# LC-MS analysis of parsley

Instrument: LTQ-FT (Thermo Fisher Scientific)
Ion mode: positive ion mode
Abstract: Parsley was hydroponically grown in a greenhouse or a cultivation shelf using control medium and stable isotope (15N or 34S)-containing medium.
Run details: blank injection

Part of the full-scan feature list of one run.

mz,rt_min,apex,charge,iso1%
614.3357,5.09,8.8e3,-,-
552.8866,5.09,6.4e3,-,-
358.3678,5.13,1.2e4,-,-
691.0841,5.13,9.7e3,-,-
552.8712,5.13,9.3e3,-,-
354.3366,5.13,5.5e3,-,-
691.1177,5.17,1.0e4,-,-
324.2067,5.20,1.5e4,1,24
614.3296,5.20,1.2e4,-,-
552.9009,5.20,1.1e4,-,-
502.6383,5.20,6.8e3,-,-
614.3456,5.28,9.3e3,-,-
481.1345,5.28,5.5e3,-,-
789.8635,5.28,5.2e3,-,-
552.8921,5.32,8.6e3,-,-
691.1277,5.35,7.7e3,-,-
324.2068,5.39,1.5e4,-,-
691.1070,5.39,8.6e3,-,-
691.1419,5.46,9.0e3,-,-
614.3017,5.54,1.0e4,-,-
691.0935,5.57,8.2e3,-,-
552.9070,5.61,7.9e3,-,-
614.3443,5.65,8.8e3,-,-
614.3267,5.80,9.2e3,-,-
614.3336,5.87,1.2e4,-,-
691.1226,5.87,9.7e3,-,-
502.6443,5.87,5.9e3,-,-
324.2068,6.10,1.4e4,-,-
691.1324,6.10,8.6e3,-,-
502.6499,6.10,5.8e3,-,-
614.3215,6.21,9.8e3,-,-
552.8897,6.21,8.7e3,-,-
502.6285,6.21,5.4e3,-,-
691.0931,6.32,6.4e3,-,-
552.8979,6.43,9.3e3,-,-
358.3676,6.47,1.0e4,-,-
502.6340,6.47,5.6e3,-,-
691.0797,6.51,7.5e3,-,-
614.3104,6.62,1.0e4,-,-
552.8812,6.62,9.2e3,-,-
614.3015,6.66,8.8e3,-,-
691.0934,6.66,8.4e3,-,-
552.8727,6.66,7.5e3,-,-
614.3288,6.81,9.3e3,-,-
552.8969,6.84,8.4e3,-,-
614.3187,6.88,1.0e4,-,-
691.1041,6.92,8.7e3,-,-
552.8808,6.96,8.3e3,-,-
614.2930,7.12,9.2e3,-,-
552.8663,7.12,8.1e3,-,-
502.6057,7.12,5.4e3,-,-
691.0906,7.19,8.6e3,-,-
324.2068,7.27,1.4e4,1,18
614.3068,7.31,1.0e4,-,-
502.6356,7.61,5.7e3,-,-
552.8930,7.76,8.7e3,-,-
552.8668,7.79,8.6e3,-,-
691.0794,7.79,8.1e3,-,-
552.9071,7.87,7.8e3,-,-
614.3116,7.91,9.9e3,-,-
614.3303,8.02,8.5e3,-,-
691.1197,8.02,7.5e3,-,-
552.8983,8.02,7.2e3,-,-
614.2919,8.06,8.3e3,-,-
391.2839,8.13,5.6e3,1,29
502.6165,8.25,6.4e3,-,-
614.3100,8.28,9.7e3,-,-
614.2925,8.39,8.6e3,-,-
552.8656,8.39,6.9e3,-,-
324.2067,8.47,1.3e4,1,21
614.3010,8.58,9.7e3,-,-
358.3676,8.58,9.7e3,-,-
552.8728,8.58,8.3e3,-,-
691.0855,8.58,8.3e3,-,-
614.3177,8.69,9.5e3,-,-
552.8873,8.69,8.0e3,-,-
614.3343,8.88,7.5e3,-,-
552.9017,8.88,6.1e3,-,-
614.3149,9.04,9.9e3,-,-
552.8846,9.04,8.5e3,-,-
691.1035,9.04,7.8e3,-,-
502.6239,9.07,5.6e3,-,-
691.1298,9.45,7.4e3,-,-
614.3353,9.49,9.9e3,-,-
552.9015,9.49,8.5e3,-,-
502.6376,9.49,5.6e3,-,-
691.1047,9.56,6.5e3,-,-
324.2068,9.64,1.5e4,1,19
614.3452,9.71,7.9e3,-,-
691.1367,9.71,6.9e3,-,-
552.9114,9.71,6.1e3,-,-
691.1179,9.75,8.2e3,-,-
614.3231,9.79,9.7e3,-,-
552.8926,9.79,8.3e3,-,-
502.6307,9.79,5.4e3,-,-
502.6168,9.90,5.5e3,-,-
614.3114,9.94,1.0e4,-,-
552.8816,9.94,8.9e3,-,-
552.9116,9.98,5.5e3,-,-
691.0976,10.01,8.0e3,-,-
502.6215,10.01,5.4e3,-,-
324.2068,10.16,1.4e4,-,-
691.1074,10.24,7.1e3,-,-
552.8953,10.24,6.5e3,-,-
502.6418,10.35,5.3e3,-,-
614.3422,10.43,8.8e3,-,-
552.9033,10.43,8.4e3,-,-
691.1326,10.43,7.7e3,-,-
552.9194,10.47,6.6e3,-,-
614.3148,10.62,8.5e3,-,-
552.9044,10.73,7.1e3,-,-
691.0921,10.81,5.3e3,-,-
614.3172,10.92,1.1e4,-,-
552.8851,10.92,8.9e3,-,-
502.6251,10.92,6.3e3,-,-
502.6314,11.04,5.3e3,-,-
614.3335,11.26,7.6e3,-,-
614.3443,11.34,6.8e3,-,-
552.9163,11.34,6.3e3,-,-
614.3105,11.38,8.3e3,-,-
614.3377,11.49,6.9e3,-,-
614.3196,11.64,9.2e3,-,-
691.1064,11.64,8.0e3,-,-
502.6253,11.68,5.5e3,-,-
691.0850,11.72,7.5e3,-,-
552.8677,11.83,6.8e3,-,-
552.9059,12.02,9.1e3,-,-
691.1169,12.06,6.8e3,-,-
614.2968,12.10,8.3e3,-,-
552.8872,12.21,7.0e3,-,-
691.1024,12.21,6.7e3,-,-
614.3384,12.29,9.0e3,-,-
358.3676,12.37,6.6e3,-,-
502.6431,12.37,6.0e3,-,-
614.3026,12.48,8.4e3,-,-
552.8959,12.52,7.6e3,-,-
324.2068,12.59,1.3e4,1,22
614.3281,12.67,8.7e3,-,-
614.3361,12.75,1.6e4,-,-
552.9042,12.75,1.5e4,-,-
691.1254,12.75,1.4e4,-,-
502.6415,12.75,9.9e3,-,-
789.8578,12.75,8.8e3,-,-
394.9340,12.75,6.9e3,-,-
1382.2105,12.75,6.5e3,-,-
1105.7792,12.75,5.7e3,-,-
425.3119,12.75,5.2e3,-,-
614.3473,12.78,8.3e3,-,-
552.9125,12.78,7.1e3,-,-
614.3564,12.86,7.7e3,-,-
691.1481,12.86,6.5e3,-,-
691.1368,12.94,7.1e3,-,-
691.1143,13.05,6.8e3,-,-
324.2068,13.13,1.4e4,-,-
691.1033,13.17,6.0e3,-,-
614.3358,13.25,8.8e3,-,-
552.9052,13.25,7.6e3,-,-
552.8989,13.28,7.3e3,-,-
552.8710,13.48,5.7e3,-,-
552.8923,13.59,6.9e3,-,-
614.3039,13.71,6.7e3,-,-
691.0904,13.71,5.4e3,-,-
614.3259,13.83,1.1e4,-,-
552.8949,13.83,1.0e4,-,-
691.1126,13.83,9.0e3,-,-
502.6330,13.83,7.2e3,-,-
789.8395,13.83,5.4e3,-,-
562.0730,13.86,8.4e3,-,-
214.0035,13.86,7.2e3,-,-
614.3116,13.90,1.4e4,-,-
691.0994,13.90,1.3e4,-,-
552.8821,13.90,1.2e4,-,-
519.2122,13.90,1.1e4,1,24
516.9734,13.90,1.0e4,-,-
789.8233,13.90,7.4e3,-,-
481.1343,13.90,7.2e3,-,-
502.6235,13.90,6.8e3,-,-
1382.1482,13.90,5.7e3,-,-
1105.7351,13.90,5.4e3,-,-
614.2940,13.97,5.7e3,-,-
324.2067,14.01,1.3e4,1,25
394.9273,14.06,5.6e3,-,-
614.3625,14.17,6.1e3,-,-
436.3418,14.17,5.3e3,-,-
279.1588,14.21,6.0e3,-,-
614.3416,14.25,8.9e3,-,-
552.9074,14.25,8.2e3,-,-
691.1156,14.28,6.7e3,-,-
614.3522,14.36,6.6e3,-,-
614.3315,14.40,8.2e3,-,-
502.6266,14.47,5.5e3,-,-
614.3056,14.55,1.0e4,-,-
552.8774,14.55,8.9e3,-,-
691.0913,14.55,8.4e3,-,-
502.6165,14.55,6.1e3,-,-
691.1010,14.59,7.7e3,-,-
614.3151,14.66,9.4e3,-,-
552.8854,14.66,8.0e3,-,-
614.2954,14.70,8.8e3,-,-
691.0766,14.70,7.6e3,-,-
